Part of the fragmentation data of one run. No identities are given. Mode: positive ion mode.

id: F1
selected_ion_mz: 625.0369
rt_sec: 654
mz: [393.971,413.976,415.973,455.988,475.994,477.989,540.006,541.007,558.016,622.029,623.031]
rel_int: [2,1,1,2,2,4,11,1,4,100,18]

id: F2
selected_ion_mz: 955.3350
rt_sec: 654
mz: [89.060,95.086,123.117,133.085,149.133,161.134,177.112,195.124,245.225,263.238,264.241,283.178,307.264,308.268,309.276,838.519,839.003,860.516,952.721,953.231,953.724,955.329]
rel_int: [4,4,5,12,4,4,6,4,10,20,5,4,100,20,9,5,5,3,7,4,6,19]

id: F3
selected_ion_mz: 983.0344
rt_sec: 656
mz: [89.062,95.086,109.101,133.087,137.132,151.114,165.163,175.148,177.113,195.124,245.227,263.237,264.240,283.174,307.263,308.267,309.274,325.275,547.390,547.893,831.544,882.534]
rel_int: [5,4,4,11,3,3,3,3,6,5,11,21,5,3,100,19,9,3,3,3,4,5]

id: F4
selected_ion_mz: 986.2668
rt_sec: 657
mz: [89.061,133.086,137.133,149.132,177.112,195.125,239.148,245.226,263.239,264.239,307.264,308.267,309.278,311.296,547.391,729.407,831.544,882.532,883.040,982.714,984.344,984.684]
rel_int: [4,9,4,4,6,5,4,14,26,5,100,24,11,3,6,5,4,5,5,5,8,21]

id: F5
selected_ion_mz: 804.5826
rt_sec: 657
mz: [95.086,97.101,121.101,123.118,133.085,144.079,149.132,161.133,175.147,177.113,245.227,263.236,307.263,308.266,309.274,428.228,559.343,559.845,699.468,699.970,789.446,804.572]
rel_int: [3,5,4,5,13,5,4,6,5,9,9,19,100,17,5,4,6,6,5,5,9,18]

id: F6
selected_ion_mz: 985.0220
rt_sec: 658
mz: [89.061,109.102,133.087,177.112,195.123,245.227,263.238,264.239,307.264,308.267,309.276,351.284,547.393,547.895,787.517,882.538,883.038,883.532,981.719,982.225,982.723,985.017]
rel_int: [5,3,13,6,6,13,21,4,100,23,8,3,9,4,3,7,5,5,4,9,7,15]

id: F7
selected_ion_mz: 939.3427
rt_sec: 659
mz: [81.069,89.060,95.086,133.085,149.133,163.148,177.112,195.126,239.149,245.226,263.236,283.177,307.264,308.268,309.276,816.497,816.994,817.503,838.507,936.649,936.988,937.671]
rel_int: [3,5,4,12,3,3,9,5,4,12,20,4,100,19,7,5,5,3,3,3,4,4]

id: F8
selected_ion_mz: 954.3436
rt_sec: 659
mz: [89.059,109.102,123.118,133.087,177.112,195.121,245.228,263.238,264.243,281.247,283.178,283.261,307.263,308.268,309.279,750.453,838.509,839.002,861.019,950.983,951.710,952.721]
rel_int: [5,4,4,14,7,3,14,19,4,3,3,3,100,25,8,3,8,6,3,4,5,8]

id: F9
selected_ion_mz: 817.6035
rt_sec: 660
mz: [89.060,109.101,123.117,133.085,135.113,177.114,184.076,189.164,195.123,245.225,263.236,307.263,308.268,309.267,450.238,559.340,581.360,721.486,721.971,789.447,814.811,815.284]
rel_int: [4,3,3,13,3,6,5,3,4,7,14,100,32,5,6,6,4,7,6,3,3,3]

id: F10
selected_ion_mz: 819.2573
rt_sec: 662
mz: [81.071,95.087,133.086,144.076,161.134,165.091,245.226,263.239,264.242,307.263,308.265,309.276,559.345,559.845,581.353,581.856,657.367,721.483,721.979,722.486,789.451,819.252]
rel_int: [4,4,10,6,4,4,11,19,4,100,20,5,5,4,7,6,4,6,10,6,4,29]

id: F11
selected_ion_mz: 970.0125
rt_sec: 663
mz: [89.060,123.117,133.086,135.116,161.132,163.150,165.130,177.112,195.122,245.226,246.231,263.238,264.239,283.173,307.265,308.267,309.273,327.203,860.521,861.023,883.029,970.003]
rel_int: [3,3,10,4,3,3,3,7,4,8,3,20,4,3,100,23,7,3,10,9,3,24]

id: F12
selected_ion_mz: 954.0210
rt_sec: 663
mz: [89.061,109.101,133.085,149.131,165.163,177.114,193.157,195.125,245.225,246.230,263.238,307.264,308.267,309.276,525.284,685.383,838.507,839.010,839.519,861.013,951.324,951.660]
rel_int: [3,4,14,3,3,8,3,3,11,4,24,100,25,8,3,4,8,8,3,4,4,4]

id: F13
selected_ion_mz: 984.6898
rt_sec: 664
mz: [81.072,89.061,109.101,133.086,165.163,177.113,245.225,263.236,264.240,283.174,307.263,308.269,309.278,547.896,831.545,860.526,882.539,883.037,981.720,982.224,982.724,984.683]
rel_int: [4,5,3,16,5,6,13,21,6,3,100,21,6,3,4,3,5,8,6,8,5,18]

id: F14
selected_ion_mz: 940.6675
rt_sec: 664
mz: [89.061,109.101,123.116,133.087,177.112,195.121,239.147,245.225,263.236,264.241,283.171,307.263,308.267,309.272,663.867,816.491,817.007,838.998,937.662,938.199,938.692,940.653]
rel_int: [5,4,4,14,9,6,4,11,23,8,5,100,23,8,4,7,7,4,4,6,3,25]

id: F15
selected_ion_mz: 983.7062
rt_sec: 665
mz: [89.061,109.104,133.087,137.133,161.133,163.147,177.111,195.124,245.227,263.236,283.175,307.264,308.266,309.276,333.278,547.383,569.320,831.554,882.532,883.025,883.540,981.717]
rel_int: [4,4,11,3,3,4,5,3,11,21,3,100,21,8,3,3,3,3,7,6,5,10]

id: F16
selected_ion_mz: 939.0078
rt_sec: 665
mz: [89.059,109.102,133.086,161.131,177.108,179.179,195.123,239.148,245.228,263.236,264.239,283.172,307.263,308.267,309.276,816.489,816.995,821.621,838.511,839.006,936.301,936.650]
rel_int: [4,5,16,4,3,3,5,4,9,19,4,5,100,22,6,9,5,3,5,4,3,8]

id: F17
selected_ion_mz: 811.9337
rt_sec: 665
mz: [109.101,123.118,133.086,147.117,175.152,177.115,184.071,195.123,245.225,246.230,263.237,307.263,308.266,309.281,428.231,450.246,559.347,560.354,581.365,581.848,721.476,721.981]
rel_int: [4,4,5,5,4,6,11,4,11,4,14,100,30,7,4,4,5,4,6,4,12,9]

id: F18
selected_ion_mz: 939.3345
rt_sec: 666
mz: [89.061,121.102,123.119,133.086,175.150,195.124,245.225,263.235,283.179,307.264,308.266,309.275,663.362,816.493,816.997,817.492,838.506,839.011,936.320,936.644,936.987,937.306]
rel_int: [6,5,4,12,3,5,10,21,5,100,23,5,3,9,4,3,5,3,3,8,3,3]

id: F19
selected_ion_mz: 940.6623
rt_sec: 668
mz: [133.085,137.134,177.112,195.125,239.153,245.227,263.237,307.264,308.267,309.274,351.290,663.362,685.382,816.496,817.001,817.495,821.598,839.006,936.985,937.697,938.695,940.656]
rel_int: [10,4,6,5,4,11,20,100,24,8,5,5,5,12,10,6,4,4,4,5,4,26]

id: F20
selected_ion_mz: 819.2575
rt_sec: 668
mz: [89.061,95.084,109.102,133.087,149.134,165.091,177.114,221.140,245.225,263.237,307.264,308.268,309.272,450.236,559.346,581.355,581.863,654.724,721.476,721.980,722.480,819.253]
rel_int: [6,5,4,9,4,4,9,5,12,17,100,18,7,6,7,9,6,4,12,9,4,37]

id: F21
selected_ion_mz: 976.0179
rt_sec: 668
mz: [89.061,95.086,133.087,135.116,137.132,144.080,177.114,239.148,245.227,263.235,264.242,283.174,283.261,307.263,308.265,309.276,351.288,707.394,707.892,972.696,973.201,976.007]
rel_int: [5,4,10,4,4,4,8,5,14,22,7,4,5,100,21,11,4,5,7,5,5,25]

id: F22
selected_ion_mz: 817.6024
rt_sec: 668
mz: [95.086,123.118,133.085,144.074,151.097,151.148,166.092,245.221,263.237,264.243,307.263,308.268,309.272,450.248,559.345,581.856,657.374,719.500,721.475,721.981,722.477,789.444]
rel_int: [5,5,11,4,5,5,5,7,15,5,100,23,5,6,5,5,4,5,9,8,5,5]

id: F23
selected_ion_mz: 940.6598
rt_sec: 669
mz: [89.062,95.087,123.118,133.085,161.131,177.112,195.121,245.226,263.238,264.238,307.263,308.266,309.278,663.376,816.493,816.992,817.486,839.003,937.695,938.194,938.681,940.657]
rel_int: [6,4,4,11,5,6,4,14,26,5,100,23,8,4,10,7,6,4,4,6,5,31]

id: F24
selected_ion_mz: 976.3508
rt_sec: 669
mz: [89.061,133.087,166.090,177.112,195.122,245.227,263.236,264.238,283.174,307.264,308.266,309.275,327.198,351.292,707.390,729.404,729.898,860.511,883.036,973.710,974.740,976.348]
rel_int: [4,12,5,7,4,12,17,3,3,100,20,7,3,3,4,4,3,4,3,5,16,23]

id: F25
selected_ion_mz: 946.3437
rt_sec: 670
mz: [89.061,95.088,109.100,133.086,135.116,149.132,175.151,177.113,195.123,239.148,245.227,263.238,264.240,281.250,307.263,308.266,309.278,663.371,685.371,816.492,838.506,861.027]
rel_int: [5,3,4,16,3,5,4,9,4,5,11,20,5,3,100,22,7,4,3,4,4,4]

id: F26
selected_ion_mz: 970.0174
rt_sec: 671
mz: [89.061,109.101,123.117,133.086,163.149,177.112,195.124,239.149,245.226,263.236,283.172,307.264,308.266,309.277,729.413,794.981,816.493,860.517,861.030,861.520,882.524,970.009]
rel_int: [6,6,4,10,3,6,5,5,13,21,4,100,23,7,4,3,3,7,7,4,5,20]

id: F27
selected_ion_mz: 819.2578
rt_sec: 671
mz: [89.060,119.089,123.118,133.082,166.087,177.113,195.120,245.227,263.237,264.243,307.263,308.268,450.242,559.347,581.354,657.352,721.476,721.981,722.481,745.423,789.442,819.252]
rel_int: [5,4,4,4,4,4,4,7,14,4,100,16,5,6,10,4,9,7,5,4,4,39]

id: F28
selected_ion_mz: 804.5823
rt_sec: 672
mz: [89.061,109.105,133.085,144.079,151.151,161.131,177.110,245.225,263.236,307.263,308.269,311.291,559.347,559.845,657.368,699.462,699.965,700.476,773.434,789.447,790.458,804.578]
rel_int: [8,5,12,4,5,4,5,7,23,100,29,5,10,9,5,9,7,4,5,9,4,30]

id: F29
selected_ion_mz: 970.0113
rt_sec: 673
mz: [89.059,133.086,147.118,149.131,177.113,195.126,239.147,245.225,246.229,263.238,264.237,289.255,307.263,308.267,309.276,311.294,860.520,861.018,861.528,882.540,883.032,970.009]
rel_int: [4,14,3,3,5,3,5,10,3,21,4,3,100,22,6,4,12,7,5,3,3,35]

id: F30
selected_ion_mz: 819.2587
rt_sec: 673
mz: [95.085,109.101,123.118,133.087,135.116,144.073,161.133,179.184,245.226,263.237,264.243,307.264,308.266,309.278,450.251,559.351,581.365,581.862,701.396,721.476,721.981,819.254]
rel_int: [6,4,5,10,5,4,4,4,13,17,4,100,25,5,5,7,7,6,5,13,9,39]

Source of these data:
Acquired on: maXis
Run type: blank
Method: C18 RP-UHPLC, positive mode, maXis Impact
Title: GFOP - Food - Plate8 normalLQ
